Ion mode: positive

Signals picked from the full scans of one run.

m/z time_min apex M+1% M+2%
702.851 16.61 3.1e1 - -
507.458 16.61 2.3e1 - -
617.564 16.62 6.5e1 - -
532.467 16.62 5.2e1 - -
724.665 16.62 2.8e1 - -
612.168 16.62 2.6e1 - -
722.761 16.62 1.8e1 - -
149.933 16.62 1.8e1 - -
647.602 16.62 5.2e1 - -
585.489 16.62 3.2e1 - -
129.989 16.62 3.1e1 - -
744.701 16.62 2.5e1 - -
102.088 16.62 2.4e1 - -
452.419 16.62 1.7e1 - -
686.634 16.63 4.8e1 - -
551.525 16.63 4.5e1 - -
558.493 16.63 3.6e1 - -
711.653 16.63 3.4e1 - -
304.975 16.63 1.9e1 - -
477.422 16.63 1.4e1 - -
658.609 16.64 6.6e1 - -
560.502 16.64 5.2e1 - -
682.621 16.64 4.7e1 - -
531.393 16.64 4.5e1 - -
583.581 16.64 4.2e1 - -
338.335 16.64 3.2e1 - -
521.485 16.64 3.1e1 - -
626.554 16.64 3.0e1 - -
103.955 16.64 2.5e1 - -
450.388 16.64 1.8e1 - -
532.476 16.65 3.7e1 - -
657.604 16.65 3.3e1 - -
401.930 16.65 2.7e1 - -
710.619 16.65 1.9e1 - -
526.522 16.66 5.1e1 - -
508.469 16.66 4.8e1 - -
673.611 16.66 3.9e1 - -
469.917 16.66 3.3e1 - -
157.084 16.66 2.6e1 - -
464.399 16.66 1.5e1 - -
638.641 16.67 7.5e1 - -
614.551 16.67 6.1e1 - -
690.676 16.67 6.0e1 - -
598.524 16.67 3.4e1 - -
533.475 16.67 3.1e1 - -
530.835 16.67 2.7e1 - -
456.450 16.67 1.8e1 - -
834.728 16.67 1.5e1 - -
602.558 16.68 7.7e1 - -
429.244 16.68 5.2e1 - -
708.729 16.68 3.1e1 - -
514.519 16.68 2.3e1 - -
242.922 16.68 1.5e1 - -
436.346 16.68 5.2e1 - -
670.604 16.68 4.1e1 - -
571.569 16.68 2.3e1 - -
519.468 16.68 2.2e1 - -
546.495 16.69 4.9e1 - -
586.514 16.69 4.5e1 - -
566.886 16.69 3.6e1 - -
511.492 16.69 3.3e1 - -
527.524 16.69 3.1e1 - -
513.503 16.69 2.3e1 - -
620.448 16.69 1.3e1 - -
675.649 16.70 4.2e1 - -
570.593 16.70 3.1e1 - -
186.147 16.70 2.3e1 - -
507.454 16.70 2.2e1 - -
621.598 16.71 6.8e1 - -
623.621 16.71 6.3e1 - -
657.592 16.71 4.0e1 - -
531.374 16.71 2.3e1 - -
686.633 16.72 5.1e1 67 -
649.640 16.72 5.1e1 - -
597.603 16.72 5.0e1 - -
571.489 16.72 3.4e1 - -
796.746 16.72 2.3e1 - -
170.095 16.72 2.2e1 - -
665.545 16.72 1.9e1 - -
602.550 16.73 7.6e1 - -
512.506 16.73 6.8e1 - -
676.663 16.73 6.5e1 - -
720.708 16.73 3.7e1 - -
519.460 16.73 2.8e1 - -
537.903 16.73 2.6e1 - -
341.259 16.73 2.4e1 - -
464.407 16.73 2.1e1 - -
768.699 16.73 2.0e1 - -
630.592 16.73 7.7e1 - -
265.962 16.73 7.5e1 - -
510.489 16.73 5.9e1 - -
589.524 16.73 5.0e1 - -
537.510 16.73 5.0e1 - -
561.495 16.73 4.4e1 - -
587.520 16.73 3.9e1 - -
326.887 16.73 2.4e1 - -
607.582 16.74 7.3e1 - -
526.518 16.74 7.0e1 - -
674.638 16.74 6.8e1 - -
658.614 16.74 6.2e1 - -
